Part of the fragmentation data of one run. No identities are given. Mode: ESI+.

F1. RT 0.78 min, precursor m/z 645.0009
{"peaks": [[163.0797,100],[339.2354,51],[348.0183,43],[369.0034,57],[375.8886,43],[470.8142,38],[544.5266,53],[552.9091,36],[553.8430,60],[562.6667,49],[564.8410,40],[569.2017,43],[595.0642,40],[640.9944,49]]}

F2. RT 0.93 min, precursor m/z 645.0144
{"peaks": [[296.9111,35],[304.8705,63],[360.1838,51],[368.9098,57],[385.8333,63],[464.8668,39],[469.6824,45],[581.7582,35],[583.8386,51],[602.0080,37],[622.0547,57],[629.9592,33],[645.0128,100]]}

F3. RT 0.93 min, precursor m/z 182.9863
{"peaks": [[83.9562,4],[97.9688,32],[113.9632,54],[127.9816,6],[128.9329,5],[131.9797,5],[141.9584,100],[142.9587,5],[159.9690,36],[177.9560,4]]}

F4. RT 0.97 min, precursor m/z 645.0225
{"peaks": [[214.9267,60],[229.9213,50],[307.8943,50],[414.9958,60],[431.8700,60],[450.8320,57],[457.8327,40],[468.8818,100],[498.7133,79],[513.8375,64],[517.8834,98],[526.5566,69],[542.2583,50],[587.8348,62],[591.2711,60],[592.4513,60],[604.9717,52],[630.6835,45],[641.4999,40],[642.7400,55]]}

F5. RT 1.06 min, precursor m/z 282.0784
{"peaks": [[165.1633,4],[167.0755,3],[182.0618,45],[193.9320,3],[194.0589,8],[210.0567,23],[210.0920,24],[210.9465,4],[211.0612,9],[211.0983,4],[222.9104,3],[225.0366,5],[231.9603,6],[238.0875,100],[239.0890,11],[271.9124,5],[282.0768,97]]}

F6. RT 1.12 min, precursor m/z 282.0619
{"peaks": [[93.0732,17],[115.9599,7],[137.9631,8],[140.0557,6],[182.0599,50],[194.0438,8],[194.0616,13],[200.9235,7],[210.0538,36],[210.0942,47],[211.0902,18],[212.0602,6],[213.9192,7],[227.1931,5],[238.0866,100],[239.0907,19],[241.8591,6],[245.2251,5]]}

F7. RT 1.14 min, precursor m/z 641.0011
{"peaks": [[193.0084,77],[254.9267,51],[263.8716,71],[270.9854,91],[288.8144,83],[322.8813,46],[335.9501,57],[348.9313,51],[353.0287,49],[360.0139,51],[387.8138,51],[394.9582,46],[428.7441,86],[437.9342,46],[439.9000,51],[440.4737,57],[483.6960,46],[539.0289,49],[550.8049,46],[553.8640,51],[583.7363,66],[602.0079,100],[617.1077,57],[622.0472,66],[637.9942,51]]}

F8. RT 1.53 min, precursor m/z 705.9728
{"peaks": [[86.9080,9],[344.8849,5],[390.8272,7],[412.9224,6],[418.3177,9],[468.8087,8],[479.7528,9],[499.8119,8],[512.8587,7],[515.8457,8],[539.1642,6],[574.2253,6],[582.0298,6],[603.0316,5],[637.3286,6],[639.9604,6],[644.0074,100],[645.0062,17],[648.7074,6],[688.0032,7],[705.9810,21]]}

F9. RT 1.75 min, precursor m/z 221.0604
{"peaks": [[107.0569,5],[120.0922,6],[135.0490,6],[139.0513,8],[145.0611,8],[185.0883,6],[186.0924,16],[187.0898,13],[196.9438,6],[214.9310,7],[221.0620,100]]}

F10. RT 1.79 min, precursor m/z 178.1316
{"peaks": [[85.1002,21],[91.0558,100],[119.0244,24],[119.0511,89],[120.0524,22]]}

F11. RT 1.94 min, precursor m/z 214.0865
{"peaks": [[124.0173,9],[150.9658,7],[156.0774,6],[184.0425,5],[184.0752,12],[185.9304,7],[186.0521,12],[187.0588,19],[191.0004,4],[214.0879,100]]}

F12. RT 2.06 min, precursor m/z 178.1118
{"peaks": [[118.0870,28],[119.0514,100],[137.9689,32],[149.0109,75],[150.0736,37],[155.9761,52]]}

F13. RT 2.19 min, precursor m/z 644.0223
{"peaks": [[243.9368,6],[301.8078,13],[316.9410,9],[319.1881,6],[350.9509,6],[384.7913,7],[400.9005,7],[442.8365,8],[452.7991,8],[467.9003,8],[477.4608,10],[495.3686,5],[512.9780,10],[520.9865,5],[538.0155,5],[559.4071,8],[562.0120,6],[602.0121,13],[631.5822,13],[641.0024,14],[644.0172,100]]}

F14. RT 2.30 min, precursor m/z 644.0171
{"peaks": [[90.9800,7],[107.9646,6],[162.9225,7],[175.0281,5],[179.1720,6],[247.0890,10],[281.0450,6],[291.8431,5],[337.2023,7],[343.0825,11],[350.9415,5],[465.3639,6],[477.0499,8],[502.0021,5],[516.7743,5],[517.9973,6],[526.8362,5],[544.8932,5],[549.7921,9],[578.4044,5],[601.9836,5],[602.0266,9],[602.6446,5],[617.9510,5],[619.0164,5],[640.4160,5],[641.0027,11],[644.0118,100]]}

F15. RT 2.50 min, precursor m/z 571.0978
{"peaks": [[226.0243,2],[279.0914,4],[293.0141,21],[294.0149,2],[295.0075,1],[301.0728,100],[302.0769,13],[303.0694,4],[311.0260,1],[319.0823,1],[344.9986,2]]}

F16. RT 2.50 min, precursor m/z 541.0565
{"peaks": [[92.0501,1],[108.0446,2],[116.0279,2],[156.0116,51],[157.0156,4],[158.0076,2],[271.0322,100],[272.0348,14],[273.0275,8]]}

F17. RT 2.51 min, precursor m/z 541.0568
{"peaks": [[92.0510,1],[108.0457,3],[116.0279,2],[156.0121,50],[157.0157,3],[158.0084,2],[271.0319,100],[272.0345,13],[273.0279,8]]}

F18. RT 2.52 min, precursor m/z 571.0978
{"peaks": [[272.0501,1],[279.0924,2],[293.0124,13],[294.0159,1],[295.0224,2],[301.0739,100],[302.0770,14],[303.0722,5]]}

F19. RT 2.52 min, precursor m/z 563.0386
{"peaks": [[108.0459,3],[116.0300,2],[156.0116,23],[213.9885,4],[231.9985,2],[235.9804,5],[253.9908,2],[271.0332,26],[272.0064,2],[272.0330,3],[273.0289,2],[279.0869,6],[290.0153,2],[292.9438,2],[293.0144,100],[294.0180,15],[295.0113,5],[296.0196,2],[308.9732,5],[310.9783,1],[311.0195,4],[326.9886,7],[327.9950,2],[345.0005,11],[347.0014,2],[347.9901,1],[363.0164,4],[365.0275,1]]}

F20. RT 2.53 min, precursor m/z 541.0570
{"peaks": [[92.0495,2],[108.0445,4],[116.0285,2],[156.0120,45],[157.0156,4],[158.0088,2],[271.0324,100],[272.0342,13],[273.0302,8]]}

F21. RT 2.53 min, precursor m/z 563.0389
{"peaks": [[108.0427,1],[156.0127,16],[167.9830,1],[231.9957,1],[271.0342,16],[272.0074,2],[273.0253,2],[279.0931,1],[290.0023,1],[292.0100,1],[293.0146,100],[294.0191,8],[295.0108,12],[311.0221,1],[312.9738,1],[313.0201,1],[326.9859,4],[345.0002,7],[363.0117,3],[363.0462,1]]}

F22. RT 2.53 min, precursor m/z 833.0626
{"peaks": [[156.0120,3],[271.0321,7],[272.0346,1],[273.0276,1],[293.0144,100],[294.0164,12],[295.0120,9],[296.0123,1],[308.9772,1],[311.0233,4],[344.9999,2],[563.0381,12],[564.0406,5],[565.0327,3],[578.9997,2],[580.0045,1],[597.0120,2],[598.0168,1]]}

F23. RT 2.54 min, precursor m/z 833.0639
{"peaks": [[212.2095,3],[271.0299,4],[293.0140,100],[294.0165,23],[295.0160,4],[310.9668,4],[311.0299,3],[313.0132,3],[326.9966,3],[406.0599,3],[418.8027,3],[428.9668,3],[463.3822,3],[490.4298,4],[562.9852,3],[563.0366,20],[563.8320,3],[564.0351,6],[565.0447,8],[566.0217,3],[566.0699,3],[578.9996,7],[581.0443,3],[585.0397,3],[594.7417,3],[601.7148,3],[743.7766,4],[785.9109,3]]}

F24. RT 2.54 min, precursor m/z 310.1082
{"peaks": [[132.9809,4],[153.0645,2],[156.0150,4],[182.0615,25],[183.0639,8],[183.1178,3],[183.8734,2],[194.0592,3],[195.0703,4],[210.0590,10],[210.0934,16],[211.0593,9],[222.0536,2],[235.9766,3],[236.0701,3],[238.0861,71],[239.0900,11],[240.0906,3],[271.0444,5],[272.0106,3],[273.0394,2],[273.9956,2],[282.0409,3],[282.0732,16],[283.0793,3],[291.0184,3],[299.0151,3],[310.1055,100]]}

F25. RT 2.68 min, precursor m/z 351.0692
{"peaks": [[99.0805,7],[104.0455,5],[120.9391,8],[121.1381,4],[134.0587,6],[144.9961,6],[173.0931,60],[179.0139,8],[195.1275,7],[199.0378,5],[203.0200,7],[205.0884,11],[214.1117,8],[220.9226,4],[225.9730,5],[233.1752,6],[236.9774,7],[262.0835,6],[266.9036,8],[281.3356,4],[287.9282,7],[300.9145,5],[303.1965,7],[310.3815,9],[313.1069,4],[328.9734,5],[349.1843,7],[351.0679,100]]}

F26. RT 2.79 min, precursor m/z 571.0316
{"peaks": [[92.0509,1],[108.0450,2],[130.0170,2],[156.0120,55],[157.0146,4],[158.0092,2],[285.0210,100],[286.0231,12],[287.0183,32],[288.0204,4]]}

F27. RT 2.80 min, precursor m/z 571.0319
{"peaks": [[92.0506,1],[108.0439,1],[130.0185,1],[156.0117,61],[157.0133,4],[158.0087,3],[285.0210,100],[286.0236,14],[287.0179,35],[288.0214,4],[289.0116,1]]}

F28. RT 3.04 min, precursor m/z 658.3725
{"peaks": [[177.1164,28],[200.9501,35],[222.9473,30],[238.8510,32],[301.1473,33],[316.1531,45],[359.9226,28],[368.8886,41],[370.9586,33],[391.7882,36],[395.1889,46],[411.9217,36],[416.8203,39],[457.7690,32],[459.1399,35],[466.8711,25],[484.9968,43],[547.0696,25],[553.3984,62],[556.0383,36],[569.3191,32],[578.3656,33],[617.4062,48],[642.0347,46],[653.3013,30],[655.2851,32],[656.3895,35],[658.3680,100]]}

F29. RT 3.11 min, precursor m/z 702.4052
{"peaks": [[177.0524,65],[209.1143,79],[248.8661,68],[257.0173,68],[272.8413,53],[289.9435,85],[294.8409,94],[344.7375,53],[352.0953,82],[370.8348,85],[421.9422,85],[443.9447,82],[498.7812,56],[535.1393,94],[572.9603,50],[582.0225,47],[622.0315,100],[637.0334,59],[644.0261,74]]}

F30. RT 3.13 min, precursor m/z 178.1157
{"peaks": [[101.0066,28],[102.9653,33],[119.0495,100],[130.9650,21],[131.0029,43],[137.9236,24],[145.0352,37],[149.0018,29],[155.0033,21],[164.9924,29]]}

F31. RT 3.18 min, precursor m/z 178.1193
{"peaks": [[118.9214,7],[119.0472,8],[120.0520,6],[133.0105,5],[135.9296,8],[136.9310,10],[154.9386,5],[160.0978,7],[178.1223,100]]}

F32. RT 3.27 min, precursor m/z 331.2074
{"peaks": [[107.0714,7],[152.8840,8],[159.0806,5],[166.9096,5],[182.8428,6],[197.0656,7],[221.9546,8],[239.1166,5],[245.0491,6],[264.0142,5],[268.9230,6],[288.9474,11],[306.9858,6],[313.9205,7],[329.1647,5],[331.2104,100]]}

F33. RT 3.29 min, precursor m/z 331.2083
{"peaks": [[95.0892,7],[136.9322,5],[150.0970,4],[151.1198,4],[187.0273,7],[209.1893,4],[225.9308,4],[229.0744,8],[234.8630,7],[251.0897,5],[272.0900,4],[302.9490,3],[307.0553,4],[309.1690,5],[329.1984,11],[331.2116,100]]}

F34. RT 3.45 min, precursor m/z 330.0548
{"peaks": [[117.0674,5],[154.0653,4],[156.0107,15],[156.0743,5],[157.0800,6],[158.0692,5],[184.0197,4],[185.0020,4],[186.0112,4],[197.0872,4],[198.0119,4],[210.0298,4],[212.0373,12],[218.0056,7],[230.0794,4],[245.0985,5],[248.0529,4],[271.1267,5],[284.0336,4],[287.0467,5],[293.9997,5],[305.0026,5],[306.0788,5],[311.0836,22],[312.0796,13],[313.0783,5],[324.0522,5],[330.0558,100]]}

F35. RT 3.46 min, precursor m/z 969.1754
{"peaks": [[311.0815,20],[312.0832,4],[332.9914,3],[333.0634,6],[349.0280,22],[350.0308,2],[353.0225,3],[355.0449,30],[367.0370,26],[368.0393,3],[369.0244,8],[379.7607,3],[383.0330,3],[385.0510,46],[386.0501,10],[387.0486,5],[513.0662,5],[513.3742,2],[513.5691,6],[514.0697,4],[645.1300,3],[658.9778,3],[659.1011,100],[659.6086,5],[660.1068,32],[661.1064,15],[663.0915,3],[665.1097,5]]}

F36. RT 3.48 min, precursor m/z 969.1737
{"peaks": [[311.0852,24],[333.0658,20],[334.0028,4],[334.0570,6],[349.0282,35],[355.0460,41],[365.9666,5],[367.0375,36],[368.0422,5],[370.0396,7],[371.0439,7],[385.0502,71],[385.2725,4],[386.0525,6],[387.0565,8],[465.0043,4],[481.9866,4],[504.0623,6],[513.0670,5],[513.5668,5],[584.0667,6],[629.2151,4],[658.3495,7],[659.1013,100],[660.1114,41],[661.0963,16],[665.1025,4],[681.0807,5]]}

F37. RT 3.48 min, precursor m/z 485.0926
{"peaks": [[108.0487,13],[110.0077,6],[141.0565,6],[155.0663,8],[156.0146,18],[156.0778,23],[157.0776,12],[171.0648,8],[173.0801,22],[236.0349,6],[245.1024,5],[248.9748,5],[289.0604,6],[311.0462,8],[311.0803,100],[313.0833,15],[316.0035,9],[331.0408,6],[334.0771,7],[349.0321,10],[367.0344,17],[368.0391,12],[369.0135,13],[370.0267,11],[375.0239,7],[385.0450,51],[386.0535,17],[387.0548,10]]}

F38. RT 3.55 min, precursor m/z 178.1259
{"peaks": [[114.9684,4],[119.0504,35],[132.9622,6],[137.9642,8],[158.9681,15],[166.9211,5],[178.1240,100]]}

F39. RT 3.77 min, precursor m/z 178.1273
{"peaks": [[91.0543,13],[97.9914,7],[105.0668,6],[117.0724,6],[119.0512,15],[158.9366,4],[163.0437,6],[178.1238,100]]}

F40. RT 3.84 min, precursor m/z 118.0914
{"peaks": [[86.0037,56],[115.0557,100]]}

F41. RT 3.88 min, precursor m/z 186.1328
{"peaks": [[75.0274,7],[79.0244,5],[89.0415,6],[93.0325,5],[99.0643,7],[107.0536,7],[115.0501,6],[125.9675,8],[125.9851,4],[127.0954,10],[128.0948,7],[145.1042,28],[161.0831,7],[163.0328,5],[163.0615,7],[163.1152,100],[163.9390,10],[164.1181,5],[165.0926,3],[173.0112,6],[177.0815,4],[181.0185,10],[181.1225,17],[181.9484,6],[186.1297,15]]}

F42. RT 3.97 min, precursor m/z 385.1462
{"peaks": [[122.0644,7],[124.0913,14],[157.0387,7],[183.0794,5],[186.1016,7],[197.0943,10],[198.1041,51],[200.1182,29],[204.0423,19],[205.0370,8],[212.9169,7],[214.0991,44],[262.0645,27],[266.2170,7],[267.1890,5],[291.1096,5],[306.0428,6],[314.9513,6],[316.8834,5],[319.1703,5],[339.8911,6],[369.3619,5],[371.2195,5],[380.9586,5],[382.6835,10],[383.2151,6],[383.2325,8],[385.1463,100]]}

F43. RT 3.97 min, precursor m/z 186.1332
{"peaks": [[75.0259,5],[79.0224,7],[93.0444,7],[111.0480,5],[117.0783,4],[127.0926,31],[127.9695,4],[134.1085,4],[135.9437,6],[140.9420,6],[145.1044,12],[149.1290,4],[160.9523,5],[163.1158,100],[163.9336,7],[164.1228,7],[171.1050,8],[181.1249,8],[186.1317,25]]}

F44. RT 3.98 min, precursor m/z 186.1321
{"peaks": [[77.0069,9],[93.0350,6],[99.9690,9],[101.0444,12],[103.0594,8],[111.0444,5],[116.9727,8],[127.0993,10],[127.8955,7],[145.1031,17],[146.1120,8],[146.9268,11],[163.1149,100],[164.9807,9],[181.1263,26],[186.1327,21]]}

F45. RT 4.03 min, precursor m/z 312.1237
{"peaks": [[156.0236,12],[182.0976,8],[184.0735,14],[208.8868,8],[212.0621,8],[227.9444,11],[236.0851,5],[237.1196,15],[240.0528,11],[240.1035,7],[250.1099,8],[256.0646,10],[284.0304,15],[284.0913,43],[293.9871,8],[310.1577,5],[312.1226,100]]}

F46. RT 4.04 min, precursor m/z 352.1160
{"peaks": [[83.0868,8],[112.9232,7],[205.0190,13],[261.0821,5],[269.1034,7],[308.1293,7],[312.1254,7],[330.9285,7],[331.7002,9],[334.1024,11],[335.1107,12],[336.1118,5],[349.2415,10],[352.1131,100]]}

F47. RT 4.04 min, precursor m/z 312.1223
{"peaks": [[82.9461,6],[156.0138,6],[169.0883,6],[184.0759,8],[185.0641,7],[202.9060,5],[211.0317,11],[211.1020,8],[218.0158,7],[227.0907,9],[231.0676,9],[232.0780,7],[240.1037,19],[241.1140,8],[250.2036,7],[284.0917,18],[310.2323,8],[312.1216,100]]}

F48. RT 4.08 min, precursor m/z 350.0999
{"peaks": [[124.9635,5],[141.0194,5],[193.9788,5],[205.0097,5],[226.0641,6],[227.1868,6],[262.8028,8],[267.0523,5],[284.0565,5],[288.9920,8],[293.0214,8],[307.0374,5],[312.3402,10],[328.1371,8],[329.0164,6],[329.3069,8],[330.0579,4],[345.0482,5],[350.1043,100]]}

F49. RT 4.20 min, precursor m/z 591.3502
{"peaks": [[92.1292,3],[140.9276,3],[142.0802,2],[155.0842,2],[160.9965,3],[165.9543,2],[178.0819,3],[204.0837,3],[205.1025,4],[233.1354,15],[234.1310,5],[259.9244,3],[278.1910,100],[279.1969,11],[280.1967,4],[290.8742,3],[291.9421,2],[343.9422,3],[353.2045,2],[377.7155,2],[417.1688,2],[419.0647,2],[429.1937,2],[498.7612,2],[547.0085,3],[552.0334,3],[567.9982,3],[572.0421,2]]}

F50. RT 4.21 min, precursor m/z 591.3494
{"peaks": [[107.0422,2],[117.0701,3],[119.0890,2],[119.9860,2],[151.9834,2],[165.0709,2],[170.9383,2],[178.0807,2],[179.0890,2],[189.0704,2],[191.0610,2],[191.0850,5],[192.0926,2],[205.1015,2],[206.1044,1],[207.1158,2],[218.1096,3],[233.1328,12],[234.1300,3],[270.8495,2],[278.1903,100],[278.2481,2],[279.1951,23],[280.1970,4],[305.1358,1],[428.1106,2],[543.8176,2],[544.9977,2]]}

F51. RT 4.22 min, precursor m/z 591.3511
{"peaks": [[115.0567,2],[117.0704,3],[149.0477,1],[160.0087,2],[161.0088,1],[168.1364,1],[178.0809,2],[189.0950,1],[191.0865,3],[193.1044,2],[205.1027,3],[217.1047,1],[218.0804,1],[218.1065,3],[219.1074,1],[233.1325,12],[234.1377,5],[278.1491,2],[278.1909,100],[279.1954,18],[280.1991,2],[304.8748,1],[308.0148,1],[326.1847,1],[451.0031,1],[472.9779,1],[473.0315,1],[555.0109,1]]}

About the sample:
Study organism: Homo sapiens
Acquired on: maXis
Study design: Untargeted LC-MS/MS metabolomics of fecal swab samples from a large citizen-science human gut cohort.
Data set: AmericanGut3K dataset
Keywords: Fecal
